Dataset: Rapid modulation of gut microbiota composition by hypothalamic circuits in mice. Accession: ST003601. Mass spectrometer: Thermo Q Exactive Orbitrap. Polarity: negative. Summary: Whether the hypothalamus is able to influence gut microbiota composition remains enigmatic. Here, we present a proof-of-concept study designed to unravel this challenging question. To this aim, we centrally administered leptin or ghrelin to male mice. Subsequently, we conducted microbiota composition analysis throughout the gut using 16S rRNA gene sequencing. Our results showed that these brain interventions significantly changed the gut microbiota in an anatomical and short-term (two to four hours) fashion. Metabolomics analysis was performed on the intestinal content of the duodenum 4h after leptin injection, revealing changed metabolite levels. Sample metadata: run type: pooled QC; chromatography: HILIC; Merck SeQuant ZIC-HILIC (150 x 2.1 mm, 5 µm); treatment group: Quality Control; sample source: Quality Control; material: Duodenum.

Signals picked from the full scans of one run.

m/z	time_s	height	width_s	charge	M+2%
134.8961	11	7.6e5	20	-	-
152.8848	14	4.8e4	33	-	-
163.8406	18	6.8e4	42	-	-
96.9230	18	4.5e4	39	-	-
164.8403	21	9.0e4	42	-	-
137.9191	24	1.2e5	39	-	-
150.8877	24	5.5e4	36	-	-
110.9003	27	9.1e4	39	-	-
208.9347	27	6.2e4	36	-	-
159.0322	27	5.0e4	36	-	-
115.0161	27	4.8e4	29	-	-
125.0005	27	4.3e4	23	-	-
189.0780	27	2.8e4	33	-	-
62.0013	27	1.8e4	29	-	-
163.9999	27	1.8e4	23	-	-
92.9287	31	4.1e5	39	-	-
135.9721	31	3.1e5	29	-	-
182.9981	31	2.9e5	42	-	-
102.9578	31	1.5e5	42	-	-
91.0273	31	1.4e5	49	-	-
310.9317	31	9.3e4	42	-	-
183.0554	31	6.6e4	39	-	-
312.9288	31	6.1e4	45	-	-
166.8341	31	5.4e4	36	-	-
170.9451	31	4.7e4	39	-	-
118.9320	31	4.4e4	39	-	-
305.8760	31	3.9e4	33	-	-
226.9966	31	3.9e4	42	-	-
229.0137	31	3.9e4	29	-	-
350.1256	31	3.5e4	16	-	-
201.9840	31	3.1e4	36	-	-
168.8587	31	2.9e4	23	-	-
176.8440	31	2.7e4	23	-	-
237.8612	31	2.7e4	20	-	-
123.9356	31	2.3e4	23	-	-
136.9110	31	2.1e4	20	-	-
130.9936	31	1.9e4	36	-	-
113.0191	31	1.8e4	33	-	-
280.8537	31	1.7e4	16	-	-
94.9258	34	2.6e5	39	-	-
108.9032	34	1.3e5	39	-	-
130.9585	34	1.2e5	36	-	-
177.9067	34	1.1e5	36	-	-
179.9036	34	1.0e5	36	-	-
104.9550	34	5.9e4	42	-	-
220.8987	34	5.6e4	38	-	-
61.9899	34	5.1e4	23	-	-
99.9630	34	4.6e4	36	-	-
178.8437	34	3.7e4	33	-	-
204.0420	34	2.6e4	33	-	-
173.0828	34	2.3e4	23	-	-
247.9888	34	2.2e4	13	-	-
132.8691	37	8.6e5	46	-	-
91.0073	37	5.4e5	26	-	-
221.9031	37	1.4e5	46	-	-
330.9186	37	6.6e4	42	-	-
134.0372	37	5.3e4	26	-	-
137.0004	37	4.9e4	29	-	-
130.0521	37	1.7e4	26	-	-
138.0320	40	8.3e4	20	-	-
182.9828	44	3.3e5	26	-	-
137.9062	44	2.2e4	33	-	-
132.9930	47	6.2e5	29	-	-
405.1952	47	3.0e5	10	-	-
349.1662	50	6.4e4	40	-	-
279.2329	53	7.9e5	13	-	-
389.2004	53	5.1e5	13	-	-
361.2024	53	4.5e5	10	-	-
347.1868	53	1.8e5	13	-	-
79.9565	53	1.1e5	17	-	-
353.2701	53	7.6e4	23	-	-
79.9550	53	5.2e4	23	-	-
375.1847	57	4.4e5	13	-	-
375.2756	57	3.9e5	10	-	-
377.1982	57	3.9e5	13	1	-
391.1785	57	3.9e5	17	-	-
327.2182	57	2.2e5	17	-	-
363.1814	57	2.1e5	17	-	-
379.2133	57	1.4e5	13	-	-
599.4997	57	1.3e5	13	-	-
407.2112	57	1.2e5	13	-	-
321.2435	57	7.3e4	20	-	-
365.2468	57	5.1e4	23	-	-
349.2411	60	5.0e5	13	-	-
91.0281	60	1.4e5	17	-	-
91.0160	60	3.9e4	26	-	-
435.2062	60	3.7e4	13	-	-
510.2528	63	5.1e5	10	1	-
515.2663	63	4.3e5	10	-	-
135.9722	63	4.0e5	13	-	-
96.0099	63	2.5e5	17	-	-
158.9921	63	1.1e5	23	-	-
122.0009	63	6.8e4	50	-	-
331.1221	67	8.4e5	10	-	-
313.0993	67	4.3e5	23	1	35
323.1282	67	1.4e5	14	-	-
376.2343	67	1.3e5	17	-	-
61.9862	67	1.2e5	17	-	-
484.2731	67	1.0e5	13	-	-
315.1272	70	6.3e5	13	-	-
141.9248	70	6.2e5	10	-	-
138.0209	70	4.8e5	13	-	-
257.1759	70	4.7e5	20	-	-
121.0056	70	2.8e5	13	-	-
395.2080	70	1.7e5	46	-	-
187.1348	70	1.7e5	17	-	-
118.0172	70	1.4e5	33	-	-
109.0419	70	9.4e4	20	-	-
92.9755	70	9.2e4	23	-	-
137.0004	70	7.3e4	23	-	-
126.0209	70	6.8e4	13	-	-
148.0449	74	4.7e5	13	1	-
281.0988	74	4.1e5	17	-	-
253.1807	74	3.1e5	13	-	-
383.3532	74	2.8e5	13	-	-
381.3374	74	2.8e5	13	-	-
171.0673	74	2.2e5	17	-	-
267.1599	74	2.0e5	13	-	-
140.9873	74	1.7e5	13	-	-
126.9303	74	1.6e5	26	-	-
233.1549	74	8.4e4	13	-	-
271.2275	77	5.3e5	13	-	-
134.0008	77	4.5e5	16	-	-
218.9656	77	3.4e5	23	-	-
329.2332	77	3.3e5	13	-	-
227.1293	77	3.0e5	20	-	-
355.3217	77	2.3e5	13	-	-
79.9576	77	2.2e5	17	-	-
327.2907	77	2.0e5	13	-	-
227.0931	77	2.0e5	13	-	-
379.1765	77	1.2e5	40	-	-
517.2813	77	9.6e4	13	-	-
222.0120	77	7.5e4	30	-	-
140.0114	77	6.2e4	17	-	-
285.1706	80	8.4e5	16	-	-
127.0414	80	6.7e5	16	-	-
201.1139	80	6.0e5	10	-	-
137.0255	80	5.9e5	20	-	-
113.0258	80	5.4e5	13	-	-
377.1581	80	5.3e5	17	-	-
387.2390	80	3.8e5	13	-	-
501.3212	80	3.0e5	13	-	-
159.0673	80	2.8e5	29	-	-
199.0984	80	2.8e5	16	-	-
367.2128	80	2.3e5	16	-	-
348.1665	80	1.6e5	13	-	-
369.2289	80	1.4e5	13	-	-
269.1392	80	1.2e5	13	-	-
372.1963	80	1.1e5	17	-	-
126.9063	80	1.1e5	26	-	-
383.2076	80	1.0e5	33	-	-
381.1922	80	8.0e4	37	-	-
287.0357	83	8.6e5	13	-	-
161.0830	83	7.5e5	10	-	-
389.2546	83	5.9e5	10	-	-
283.1548	83	5.0e5	10	-	-
100.9346	83	3.5e5	20	-	-
160.8430	83	3.1e5	26	-	-
214.1090	83	3.1e5	23	-	-
278.1051	83	3.1e5	29	-	-
134.8959	83	2.8e5	46	-	-
173.0828	83	2.6e5	20	-	-
349.2020	83	2.2e5	10	-	-
94.0054	83	1.5e5	23	-	-
365.1973	83	1.2e5	29	-	-
136.8928	83	1.1e5	23	-	-
134.0484	83	7.7e4	92	-	-
82.9465	83	6.6e4	53	-	-
135.0212	83	5.8e4	33	-	-
144.0677	87	8.4e5	10	-	-
161.0466	87	5.5e5	16	-	-
216.1245	87	4.6e5	10	-	-
175.0985	87	4.3e5	16	-	-
134.8663	87	4.1e5	53	-	-
255.1601	87	4.0e5	13	-	-
156.0676	87	3.9e5	26	-	-
241.1083	87	2.4e5	10	-	-
235.0651	87	1.5e5	23	-	-
195.0340	87	1.2e5	16	-	-
432.2216	90	6.2e5	16	-	-
176.0394	90	6.1e5	13	-	-
142.0520	90	3.1e5	10	-	-
96.9610	90	2.9e5	10	-	-
403.2348	90	2.4e5	19	-	-
93.0101	90	2.2e5	10	-	-
243.1238	90	2.1e5	23	-	-
391.1790	90	1.9e5	16	-	-
183.0051	90	1.8e5	52	-	-
116.9084	90	1.8e5	23	-	-
71.0136	90	1.8e5	20	-	-
118.9053	90	1.7e5	16	-	-
163.0412	90	1.6e5	19	-	-
151.0410	90	1.4e5	26	-	-
126.9520	90	1.2e5	23	-	-
187.0621	90	1.1e5	39	-	-
89.0290	93	7.8e5	16	-	-
393.1946	93	4.4e5	16	1	-
416.2117	93	3.8e5	10	-	-
409.1894	93	3.0e5	13	-	-
175.0620	93	2.9e5	19	-	-
